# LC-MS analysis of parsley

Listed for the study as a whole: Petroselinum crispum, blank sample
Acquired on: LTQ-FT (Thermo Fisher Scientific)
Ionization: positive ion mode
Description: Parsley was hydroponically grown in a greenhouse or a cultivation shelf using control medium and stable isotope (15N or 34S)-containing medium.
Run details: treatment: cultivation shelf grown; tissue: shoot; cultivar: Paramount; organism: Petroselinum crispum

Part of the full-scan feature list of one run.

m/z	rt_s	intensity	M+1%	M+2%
611.161	2100	1.3e5	27	5
467.155	2100	4.1e4	-	-
614.328	2102	4.5e4	-	-
387.092	2106	4.0e4	12	-
365.138	2114	4.0e4	-	-
444.207	2114	3.9e4	20	-
440.149	2130	9.4e4	-	-
778.370	2137	7.2e4	33	11
457.191	2137	5.8e4	24	-
474.218	2137	5.4e4	19	-
428.213	2139	8.0e4	19	-
552.886	2139	4.7e4	-	-
400.181	2141	1.3e5	17	-
963.277	2141	5.3e4	58	18
383.155	2142	6.0e4	20	-
421.111	2142	5.9e4	17	-
541.275	2142	5.9e4	18	-
691.101	2142	4.3e4	-	-
614.315	2144	5.2e4	-	-
552.879	2149	5.9e4	-	-
485.259	2151	1.0e5	24	-
476.176	2152	6.3e4	-	-
619.250	2152	4.2e4	29	-
614.323	2154	6.7e4	-	-
552.891	2154	6.4e4	-	-
544.258	2156	9.4e4	12	-
614.306	2156	6.3e4	-	-
707.127	2157	4.8e4	33	-
802.277	2157	4.2e4	-	-
645.323	2160	9.6e4	34	-
670.235	2160	8.4e4	46	-
552.900	2160	6.4e4	-	-
691.123	2160	6.1e4	-	-
502.643	2160	4.3e4	-	-
829.353	2162	4.7e4	29	-
969.440	2165	1.1e5	-	-
691.111	2166	5.0e4	-	-
339.092	2166	4.5e4	-	-
389.217	2166	4.3e4	22	-
345.137	2171	4.2e4	-	-
828.350	2174	9.9e4	-	-
425.092	2174	4.3e4	22	-
986.467	2176	4.0e4	50	-
970.444	2177	5.2e4	-	-
516.192	2179	1.2e5	21	-
425.093	2179	7.4e4	18	-
499.166	2179	7.4e4	21	-
614.341	2181	4.2e4	-	-
504.219	2188	7.5e4	28	-
516.229	2188	6.8e4	23	-
473.190	2188	5.2e4	33	-
325.139	2190	5.8e4	-	-
479.118	2193	4.8e4	25	-
733.282	2198	8.4e4	37	11
433.170	2198	7.4e4	-	-
346.186	2198	4.0e4	-	-
727.208	2199	8.5e4	40	12
691.125	2201	4.4e4	-	-
838.385	2204	4.5e4	38	-
691.139	2205	4.4e4	-	-
450.197	2207	7.0e4	22	-
552.918	2207	4.9e4	-	-
533.187	2208	5.2e4	36	-
614.323	2210	5.0e4	-	-
552.893	2210	4.4e4	-	-
381.175	2214	5.0e4	-	-
552.901	2216	4.9e4	-	-
413.202	2219	6.5e4	15	-
444.186	2219	5.3e4	20	-
499.238	2221	5.5e4	25	-
439.217	2221	4.5e4	-	-
757.198	2224	4.1e4	34	-
485.223	2230	5.4e4	-	-
389.217	2232	9.0e4	22	-
882.397	2232	5.9e4	46	-
659.819	2234	5.8e4	75	-
829.271	2236	5.5e4	40	17
858.225	2237	8.3e4	39	13
667.245	2237	7.7e4	33	-
673.271	2237	7.4e4	35	-
843.269	2237	5.7e4	37	13
552.913	2237	5.5e4	-	-
295.102	2237	4.8e4	-	-
535.202	2239	1.2e5	21	-
448.218	2239	1.1e5	25	-
441.116	2239	7.7e4	18	-
805.313	2239	7.1e4	39	-
631.196	2239	6.5e4	64	-
832.272	2239	5.3e4	64	-
937.356	2239	5.0e4	26	-
430.120	2239	4.7e4	-	-
403.160	2239	4.5e4	26	-
538.286	2241	4.1e4	32	-
456.071	2241	4.0e4	30	-
420.179	2241	4.0e4	19	-
615.250	2241	4.0e4	-	-
423.180	2245	4.3e4	-	-
614.348	2246	5.5e4	-	-
691.139	2246	5.0e4	-	-
552.919	2250	5.2e4	-	-
338.106	2251	8.2e4	12	-
1052.272	2251	6.2e4	49	19
320.095	2251	5.4e4	20	-
692.259	2251	4.3e4	27	-
1393.318	2251	4.2e4	75	-
682.217	2253	4.1e4	-	-
820.343	2254	7.0e4	52	-
614.359	2254	5.7e4	-	-
874.354	2254	5.5e4	43	-
552.925	2254	5.4e4	-	-
691.151	2254	4.9e4	-	-
465.233	2254	4.3e4	31	-
482.260	2258	8.8e4	23	-
796.343	2258	7.7e4	38	-
387.201	2259	1.4e5	19	-
502.649	2259	4.0e4	-	-
727.208	2261	1.4e5	30	6
614.367	2261	6.3e4	-	-
447.223	2261	4.7e4	20	-
309.191	2263	9.7e4	20	-
614.337	2263	4.8e4	-	-
831.200	2263	4.6e4	36	-
881.459	2263	3.9e4	53	-
458.260	2264	1.1e5	20	-
691.139	2268	4.4e4	-	-
412.218	2271	5.0e4	21	-
552.899	2277	5.8e4	-	-
614.331	2277	5.6e4	-	-
452.213	2282	5.7e4	19	-
1453.340	2283	1.2e5	72	31
479.119	2283	7.4e4	19	-
614.303	2283	4.0e4	-	-
556.239	2286	1.4e5	31	-
1167.399	2288	3.9e4	45	-
691.101	2289	5.6e4	-	-
552.887	2289	5.3e4	-	-
771.184	2291	6.6e4	38	16
614.288	2291	5.8e4	-	-
614.313	2292	6.3e4	-	-
406.244	2294	4.4e4	21	-
691.083	2294	3.9e4	-	-
881.460	2299	8.4e4	39	17
898.487	2299	6.3e4	43	-
479.189	2299	5.5e4	32	-
741.203	2301	6.4e4	44	-
485.223	2303	8.9e4	19	-
346.150	2308	5.1e4	-	-
552.891	2308	5.0e4	-	-
389.217	2308	3.9e4	-	-
614.338	2313	5.1e4	-	-
691.129	2313	4.4e4	-	-
661.307	2315	4.6e4	31	-
502.615	2315	4.3e4	-	-
614.301	2316	7.7e4	-	-
552.873	2316	6.2e4	-	-
691.086	2316	6.0e4	-	-
665.374	2316	5.4e4	41	-
462.143	2318	1.3e5	23	-
614.320	2323	6.0e4	-	-
501.218	2325	8.2e4	16	-
518.245	2325	7.9e4	14	-
281.159	2325	5.7e4	-	-
691.109	2325	5.2e4	-	-
816.423	2327	5.0e4	48	-
614.342	2327	4.1e4	-	-
535.109	2331	1.1e5	28	-
387.195	2333	5.2e4	-	-
432.259	2335	1.4e5	21	-
790.423	2335	1.2e5	37	12
885.434	2335	8.9e4	40	11
550.177	2335	8.0e4	21	-
404.228	2335	7.1e4	17	-
519.243	2335	6.5e4	17	-
919.346	2335	4.5e4	46	-
369.191	2335	4.4e4	-	-
207.138	2337	6.8e4	13	-
786.412	2337	6.6e4	42	-
813.209	2337	5.4e4	50	-
400.218	2339	8.2e4	15	-
614.325	2339	6.9e4	-	-
613.249	2339	6.6e4	34	-
866.439	2339	6.3e4	40	-
387.195	2339	5.9e4	-	-
631.260	2340	1.1e5	29	-
480.244	2340	9.5e4	19	-
552.895	2340	5.8e4	-	-
691.118	2340	5.5e4	-	-
509.223	2340	4.1e4	-	-
389.217	2342	5.8e4	24	-
614.308	2342	5.8e4	-	-
691.095	2342	4.6e4	-	-
691.129	2349	4.4e4	-	-
552.912	2349	4.3e4	-	-
614.339	2352	5.0e4	-	-
552.905	2352	4.4e4	-	-
500.176	2354	9.8e4	22	-
516.265	2354	5.8e4	-	-
679.224	2361	8.8e4	31	-
614.292	2361	4.8e4	-	-
691.075	2361	3.9e4	-	-
